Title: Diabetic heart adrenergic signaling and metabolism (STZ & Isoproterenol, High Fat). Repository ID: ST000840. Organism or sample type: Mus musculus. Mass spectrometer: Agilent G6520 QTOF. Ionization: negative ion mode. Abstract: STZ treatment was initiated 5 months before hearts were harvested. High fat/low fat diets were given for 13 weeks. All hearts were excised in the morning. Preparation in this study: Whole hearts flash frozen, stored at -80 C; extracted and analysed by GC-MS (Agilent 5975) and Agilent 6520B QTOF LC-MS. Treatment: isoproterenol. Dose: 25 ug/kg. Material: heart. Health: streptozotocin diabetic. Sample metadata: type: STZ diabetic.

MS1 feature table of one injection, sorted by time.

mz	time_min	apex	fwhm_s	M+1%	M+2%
290.930	19.85	1.1e3	9	-	-
197.948	19.85	1.1e3	12	-	-
365.914	19.85	8.9e2	11	-	-
312.895	19.85	8.5e2	29	-	-
258.910	19.86	3.3e3	67	-	-
256.224	19.86	8.6e2	4	-	-
214.906	19.88	1.8e3	12	-	-
233.914	19.90	3.4e3	14	-	-
364.875	19.90	1.5e3	14	-	-
174.948	19.90	1.4e3	16	-	-
643.094	19.90	8.5e2	10	-	-
210.922	19.91	2.3e3	18	-	-
336.886	19.91	2.0e3	40	-	-
310.890	19.91	1.5e3	16	34	-
247.034	19.91	1.1e3	10	-	-
257.914	19.91	1.1e3	30	-	-
580.025	19.91	1.0e3	12	-	-
489.262	19.91	8.9e2	25	-	-
208.925	19.93	4.5e3	18	-	-
234.912	19.93	3.0e3	15	-	-
292.880	19.93	2.9e3	14	20	19
455.081	19.93	1.9e3	12	-	-
214.904	19.93	1.5e3	15	-	-
209.923	19.93	8.8e2	12	-	-
275.208	19.93	8.7e2	58	-	-
396.849	19.93	8.6e2	22	-	-
136.930	19.95	2.2e3	57	-	-
196.895	19.95	1.2e3	20	-	-
156.937	19.95	1.0e3	38	-	-
116.953	19.95	9.1e2	26	-	-
155.939	19.96	8.9e2	55	-	-
259.912	19.96	8.2e2	21	-	-
245.002	20.01	2.5e3	13	-	-
230.987	20.05	1.3e3	16	-	-
517.014	20.05	1.1e3	11	-	-
423.014	20.05	9.4e2	14	-	-
236.979	20.05	8.2e2	14	-	-
304.048	20.06	2.1e3	11	-	-
639.933	20.06	1.4e3	11	-	-
359.077	20.06	1.3e3	16	-	-
